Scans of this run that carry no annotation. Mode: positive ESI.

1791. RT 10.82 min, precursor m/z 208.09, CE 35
strong (>30%): 73.95 120.07 146.09 162.12 190.09 191.16
medium (5-30%): 102.07 145.07 161.15 163.11 192.20
weak (<5%): 118.05 147.19

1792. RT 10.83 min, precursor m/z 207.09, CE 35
strong (>30%): 74.00 145.03 146.12 160.99 162.12 190.21
medium (5-30%): 102.00 120.02 189.07
weak (<5%): 151.12 165.21

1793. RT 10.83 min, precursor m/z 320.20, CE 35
strong (>30%): 107.08 275.00
medium (5-30%): 234.65 257.05 273.21 273.96 276.10 277.30 284.27 285.18 290.26 291.33 292.17 301.46 302.14 303.08 305.22 320.34

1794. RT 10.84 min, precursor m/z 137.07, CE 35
strong (>30%): 89.99
medium (5-30%): 95.04 118.92 120.03
weak (<5%): 80.96 90.94

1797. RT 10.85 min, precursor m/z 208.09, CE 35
strong (>30%): 74.09 120.05 146.05 162.07 191.08
medium (5-30%): 102.09 145.08 161.04 163.08 189.31 190.09
weak (<5%): 118.04 147.16 192.14

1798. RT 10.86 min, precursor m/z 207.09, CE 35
strong (>30%): 73.99 120.07 145.04 146.15 161.03 162.09 190.10
medium (5-30%): 102.03 189.08
weak (<5%): 118.03 160.16 165.08 178.00

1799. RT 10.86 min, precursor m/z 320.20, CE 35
strong (>30%): 107.01 274.92 302.23
medium (5-30%): 108.14 245.34 257.06 273.02 273.93 276.13 277.21 278.32 283.90 290.32 291.25 292.16 301.52 303.08
weak (<5%): 249.14

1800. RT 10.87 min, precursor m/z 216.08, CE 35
strong (>30%): 198.95
medium (5-30%): 181.09
weak (<5%): 192.46

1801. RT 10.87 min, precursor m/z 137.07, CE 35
strong (>30%): 89.99
medium (5-30%): 95.01 118.94 120.13
weak (<5%): 81.08 90.96 109.05

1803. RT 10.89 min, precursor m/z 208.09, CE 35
strong (>30%): 74.00 146.07 162.05 190.09 191.11
medium (5-30%): 102.08 120.05 145.07 160.96 163.18
weak (<5%): 147.16 166.93 189.10 192.08

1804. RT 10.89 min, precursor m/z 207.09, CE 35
strong (>30%): 73.97 120.14 145.06 146.13 160.97 162.09 190.10
medium (5-30%): 102.02 165.18 189.24
weak (<5%): 118.08 151.10

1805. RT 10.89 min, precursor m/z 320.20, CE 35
strong (>30%): 107.03 275.03 302.18
medium (5-30%): 257.13 273.39 274.15 276.36 277.27 284.27 290.31 291.17 292.06 301.46 303.07 305.38 320.35
weak (<5%): 278.40 279.25

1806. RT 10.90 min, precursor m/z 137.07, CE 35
strong (>30%): 89.99
medium (5-30%): 95.08 118.96 119.97
weak (<5%): 91.07 108.98

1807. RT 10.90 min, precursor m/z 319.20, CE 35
strong (>30%): 107.11 273.21 274.13 301.28
medium (5-30%): 190.93 219.75 229.03 269.31 272.04 278.18 290.22 291.22 299.17 300.61 302.15 304.51 309.93 319.33

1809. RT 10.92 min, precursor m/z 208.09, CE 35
strong (>30%): 73.94 120.13 146.07 162.04 190.12 191.15
medium (5-30%): 102.10 145.11 161.01 163.17 192.11
weak (<5%): 118.11 147.11 151.16 166.99 189.21 193.00

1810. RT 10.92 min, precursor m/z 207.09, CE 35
strong (>30%): 74.03 145.06 146.10 160.98 162.04 190.18
medium (5-30%): 102.05 120.02 189.12
weak (<5%): 118.08 133.15 151.07 165.20 178.98

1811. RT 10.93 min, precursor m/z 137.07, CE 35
strong (>30%): 90.03
medium (5-30%): 95.08 118.91 120.03
weak (<5%): 81.08

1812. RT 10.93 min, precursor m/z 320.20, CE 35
strong (>30%): 107.08 274.16 274.98 302.13 303.00
medium (5-30%): 221.21 257.08 258.16 262.29 273.24 276.10 277.25 278.36 279.18 284.33 291.17 292.10 301.43

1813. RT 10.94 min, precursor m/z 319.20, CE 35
strong (>30%): 107.09 273.20 274.06 301.14
medium (5-30%): 222.74 257.22 259.26 263.16 269.32 271.99 277.37 289.20 289.99 291.13 300.44 302.18 304.44 319.44

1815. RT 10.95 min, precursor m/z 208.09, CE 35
strong (>30%): 74.06 101.98 120.07 145.22 146.09 161.25 162.07 190.10 191.10
medium (5-30%): 147.11 163.07 167.09 189.06 192.24 193.10
weak (<5%): 118.04 133.11 151.18

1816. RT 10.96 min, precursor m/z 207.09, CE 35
strong (>30%): 74.06 145.03 160.93 162.13 190.14
medium (5-30%): 102.03 120.11 146.09 151.18 165.18 189.09
weak (<5%): 118.12 133.10 179.03

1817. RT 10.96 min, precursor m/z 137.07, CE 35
strong (>30%): 90.01
medium (5-30%): 95.04 118.90 120.06
weak (<5%): 81.03 91.02

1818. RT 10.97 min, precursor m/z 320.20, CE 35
strong (>30%): 107.02 273.99 275.16 302.10
medium (5-30%): 231.14 243.14 257.06 276.15 277.30 278.22 279.23 284.44 290.48 291.41 303.13 304.42 306.40 311.28

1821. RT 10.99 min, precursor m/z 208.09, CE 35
strong (>30%): 73.96 120.02 146.06 162.06 190.09 191.06
medium (5-30%): 102.02 145.07 161.04 163.11 189.05
weak (<5%): 147.11 150.96 167.04 192.16 193.18

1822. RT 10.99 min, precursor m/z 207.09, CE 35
strong (>30%): 74.06 120.02 145.03 146.08 160.95 162.11 190.14
medium (5-30%): 102.06 151.11 165.13 179.11 189.11
weak (<5%): 72.00 118.11 133.10 149.22 166.02

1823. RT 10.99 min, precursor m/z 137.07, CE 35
strong (>30%): 89.99
medium (5-30%): 95.06 118.95 120.09
weak (<5%): 81.06 91.02

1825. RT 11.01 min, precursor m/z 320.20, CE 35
strong (>30%): 107.03 274.26 275.20 302.14 303.19
medium (5-30%): 250.34 256.99 264.23 276.16 277.31 278.35 284.31 291.26 292.33 300.08 301.48 305.42 320.47

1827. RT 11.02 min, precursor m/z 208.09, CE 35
strong (>30%): 74.07 146.12 162.11 191.10
medium (5-30%): 102.07 120.03 145.10 161.01 163.12 167.00 189.36 190.17
weak (<5%): 147.16 151.13 165.17 184.95 192.06 193.02

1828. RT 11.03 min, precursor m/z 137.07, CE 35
strong (>30%): 90.02
medium (5-30%): 95.01 118.95 120.03
weak (<5%): 81.00

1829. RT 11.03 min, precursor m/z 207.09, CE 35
strong (>30%): 73.99 145.08 161.00 162.12 190.07
medium (5-30%): 101.97 120.07 146.13 151.12 165.10 189.05
weak (<5%): 163.12 178.98

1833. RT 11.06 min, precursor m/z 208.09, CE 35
strong (>30%): 146.05 162.04 191.13
medium (5-30%): 73.98 102.09 120.11 144.96 160.91 163.17 190.11
weak (<5%): 147.13 151.08 167.05 189.06 192.05 192.97

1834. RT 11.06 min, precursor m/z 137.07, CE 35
strong (>30%): 89.99
medium (5-30%): 118.97 120.06
weak (<5%): 81.06 91.07 95.00 109.06

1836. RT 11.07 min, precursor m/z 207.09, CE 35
strong (>30%): 145.07 161.00 162.10 190.19
medium (5-30%): 73.99 101.98 120.02 146.09 151.17 165.17 189.25
weak (<5%): 133.14

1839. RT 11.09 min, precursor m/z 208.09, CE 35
strong (>30%): 162.09 191.18
medium (5-30%): 74.09 102.00 120.07 145.07 146.18 160.98 163.13 167.05 190.08
weak (<5%): 193.03

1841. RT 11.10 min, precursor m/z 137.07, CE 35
strong (>30%): 90.01
medium (5-30%): 95.06 118.94 120.12
weak (<5%): 81.10 109.09

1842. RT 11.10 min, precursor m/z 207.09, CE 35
strong (>30%): 162.09 190.09
medium (5-30%): 73.95 102.10 120.14 145.05 146.16 161.00 189.13
weak (<5%): 151.13 165.17

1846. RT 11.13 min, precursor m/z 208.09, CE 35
strong (>30%): 74.02 120.12 146.16 161.93 191.10
medium (5-30%): 102.05 163.11 167.00 184.71 190.22
weak (<5%): 72.11 118.00 145.15

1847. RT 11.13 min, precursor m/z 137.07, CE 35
strong (>30%): 90.00
medium (5-30%): 95.13 118.93 120.02
weak (<5%): 81.09 91.07 109.05

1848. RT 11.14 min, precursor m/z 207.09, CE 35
strong (>30%): 162.08 190.06
medium (5-30%): 74.09 102.12 119.99 145.06 146.08 160.99 189.14
weak (<5%): 151.05 165.24

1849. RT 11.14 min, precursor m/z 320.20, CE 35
strong (>30%): 107.08 275.15 302.11 303.20 320.35
medium (5-30%): 152.02 257.08 264.46 274.20 276.21 277.27 278.25 279.13 284.27 291.23 292.24 305.40 311.37

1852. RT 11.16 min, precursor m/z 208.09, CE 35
strong (>30%): 74.01 120.12 146.10 162.12 191.12
medium (5-30%): 102.01 145.08 161.48 163.12 167.07 184.96 190.26
weak (<5%): 117.94

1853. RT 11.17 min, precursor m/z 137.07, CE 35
strong (>30%): 90.01
medium (5-30%): 95.01 118.98 120.09
weak (<5%): 81.11 109.03

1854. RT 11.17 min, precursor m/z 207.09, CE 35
strong (>30%): 162.11
medium (5-30%): 73.99 102.00 120.07 145.03 146.09 160.94 189.11 190.16
weak (<5%): 151.11 165.15

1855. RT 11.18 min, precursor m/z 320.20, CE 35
strong (>30%): 107.08 274.04 275.02 302.02 303.23
medium (5-30%): 214.25 235.15 245.48 250.40 257.15 264.29 278.40 279.14 284.14 291.50 292.37 305.23 320.40

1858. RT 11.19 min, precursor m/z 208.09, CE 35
strong (>30%): 74.09 120.02 146.03 161.95 191.20
medium (5-30%): 102.06 163.10 166.42 167.07 184.89 190.07
weak (<5%): 117.92

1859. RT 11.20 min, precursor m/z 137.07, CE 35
strong (>30%): 89.97
medium (5-30%): 95.02 118.91 120.11
weak (<5%): 81.00 90.98

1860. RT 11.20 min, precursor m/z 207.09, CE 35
strong (>30%): 162.11
medium (5-30%): 74.07 101.98 120.08 145.10 146.12 160.93 189.13 190.13
weak (<5%): 151.13 165.21

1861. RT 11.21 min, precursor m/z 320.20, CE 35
strong (>30%): 107.10 274.20 275.11 302.16 303.11
medium (5-30%): 152.10 154.16 208.26 212.25 218.25 264.19 276.36 277.99 278.99 284.17 292.57 305.09 320.37

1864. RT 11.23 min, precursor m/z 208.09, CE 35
strong (>30%): 73.97 120.10 146.11 162.11 191.10
medium (5-30%): 102.03 145.09 161.18 163.20 167.01 184.40 185.05 190.28
weak (<5%): 118.10 166.25 189.47

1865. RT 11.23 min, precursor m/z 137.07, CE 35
strong (>30%): 89.98
medium (5-30%): 95.13 118.90 120.01
weak (<5%): 80.96 91.07

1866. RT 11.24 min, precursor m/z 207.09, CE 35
strong (>30%): 162.09 190.08
medium (5-30%): 73.98 102.07 120.09 145.03 146.11 161.14 165.17 189.05
weak (<5%): 133.15 151.07 160.42

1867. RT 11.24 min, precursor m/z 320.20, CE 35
strong (>30%): 107.02 274.20 275.17 302.23 303.17
medium (5-30%): 154.19 236.02 257.19 263.24 264.11 278.39 279.21 284.02 290.59 291.47 292.33 301.52 305.31

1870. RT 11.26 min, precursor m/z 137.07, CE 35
strong (>30%): 90.00
medium (5-30%): 95.06 118.92 120.06
weak (<5%): 81.10 91.04 109.08

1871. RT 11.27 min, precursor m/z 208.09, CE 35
strong (>30%): 73.99 146.04 161.96 191.23
medium (5-30%): 102.08 120.07 163.09 166.98 185.09 190.18
weak (<5%): 118.05 166.10 184.44

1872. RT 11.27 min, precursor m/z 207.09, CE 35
strong (>30%): 145.12 162.11 190.03
medium (5-30%): 74.03 102.03 120.11 146.18 151.21 160.99 165.13 189.04
weak (<5%): 133.15 166.10 179.04 184.27

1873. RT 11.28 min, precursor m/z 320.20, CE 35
strong (>30%): 107.09 274.31 275.12 302.10 303.13
medium (5-30%): 137.11 153.19 154.25 169.05 257.15 264.09 276.23 277.36 278.20 279.02 291.33 292.30 320.25

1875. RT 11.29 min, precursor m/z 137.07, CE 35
strong (>30%): 90.00
medium (5-30%): 80.99 89.06 90.98 95.11 118.98 119.98
weak (<5%): 109.00 117.94

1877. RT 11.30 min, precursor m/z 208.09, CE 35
strong (>30%): 73.98 120.08 146.05 162.07 191.11
medium (5-30%): 102.01 161.24 163.21 167.01 184.93 189.39 190.29
weak (<5%): 118.10 145.12 165.17 166.14 180.23 183.91

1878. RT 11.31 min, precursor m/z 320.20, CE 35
strong (>30%): 107.08 154.17 274.08 275.07 302.28 303.22
medium (5-30%): 137.14 153.13 257.06 277.57 278.47 279.22 284.24 290.06 291.18 292.08 301.51 305.34

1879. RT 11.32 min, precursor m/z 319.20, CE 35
strong (>30%): 107.00 274.08 301.12
medium (5-30%): 152.34 153.25 210.89 256.24 265.72 269.37 273.12 275.22 276.22 277.24 283.07 290.54 302.10 304.13 319.26

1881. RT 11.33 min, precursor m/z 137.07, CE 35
strong (>30%): 89.96
medium (5-30%): 81.03 89.03 91.06 95.06 118.99 120.07
weak (<5%): 109.09 117.88

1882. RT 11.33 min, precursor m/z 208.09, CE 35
strong (>30%): 74.01 120.04 146.09 162.08 191.22
medium (5-30%): 102.01 161.14 163.24 167.06 184.31 185.05 190.13
weak (<5%): 118.07 144.99 166.27

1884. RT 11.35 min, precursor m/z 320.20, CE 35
strong (>30%): 106.98 273.99 275.11 302.12 302.96
medium (5-30%): 136.11 137.09 153.13 154.09 168.27 250.37 257.21 264.14 277.30 279.16 284.14 290.37 292.31

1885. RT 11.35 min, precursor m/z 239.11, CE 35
strong (>30%): 133.19 197.15 210.17 211.12 221.05
medium (5-30%): 89.03 91.08 149.22 177.15 179.06 192.08 193.04 195.15 196.16 209.22 222.12 223.18 224.28

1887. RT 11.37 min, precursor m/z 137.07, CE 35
strong (>30%): 90.03
medium (5-30%): 81.03 89.05 95.08 117.94 118.97 120.02
weak (<5%): 91.08 109.06

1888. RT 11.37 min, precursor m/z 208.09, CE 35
strong (>30%): 73.99 120.00 146.11 162.10 191.12
medium (5-30%): 102.07 145.46 161.35 163.10 167.09 184.93 190.02
weak (<5%): 118.10 165.24 166.41

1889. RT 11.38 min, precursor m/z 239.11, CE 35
strong (>30%): 197.20 210.20 211.29 221.18
medium (5-30%): 89.08 91.13 133.20 149.05 177.15 181.20 192.99 196.17 198.13 203.33 209.31 222.23 223.27 224.28

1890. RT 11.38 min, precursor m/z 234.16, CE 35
strong (>30%): 216.91
medium (5-30%): 169.05 187.81 188.93 192.99 210.04 210.90
weak (<5%): 211.76

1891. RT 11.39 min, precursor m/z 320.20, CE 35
strong (>30%): 107.11 275.07 302.19 303.20
medium (5-30%): 137.20 152.30 153.16 154.19 155.07 168.18 169.14 257.09 266.68 274.24 278.48 284.16 291.24 320.30

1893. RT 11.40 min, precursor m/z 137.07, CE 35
strong (>30%): 90.02
medium (5-30%): 80.98 88.98 91.08 95.02 118.95 119.99
weak (<5%): 109.03 117.94

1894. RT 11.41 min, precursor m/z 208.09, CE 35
strong (>30%): 74.08 120.03 146.02 162.11 191.13
medium (5-30%): 102.02 118.00 161.48 163.14 166.97 190.27
weak (<5%): 184.35 184.98

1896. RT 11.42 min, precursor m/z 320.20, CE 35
strong (>30%): 107.06 153.18 154.17 274.52 275.14 302.35 303.09
medium (5-30%): 136.00 137.10 152.15 168.03 235.29 250.23 277.25 279.06 301.52 305.18 311.71

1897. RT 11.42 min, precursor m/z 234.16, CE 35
strong (>30%): 210.84 217.02
medium (5-30%): 168.95 188.00 188.93 192.93 210.02 211.73 216.38

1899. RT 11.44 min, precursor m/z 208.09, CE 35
strong (>30%): 73.97 102.07 120.05 145.12 146.08 162.07 190.09 191.14
medium (5-30%): 147.19 151.03 161.03 163.17 165.14 167.10 185.02 189.10 192.09 193.09

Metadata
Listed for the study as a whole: Medicago truncatula, blank sample
Instrument: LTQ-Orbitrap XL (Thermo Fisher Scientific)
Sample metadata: organism: Medicago truncatula; cultivar: Jemalong A17; tissue: shoot; treatment: 13C-labeled
Data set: Medicago truncatula shoot metabolite analysis using stable isotopes
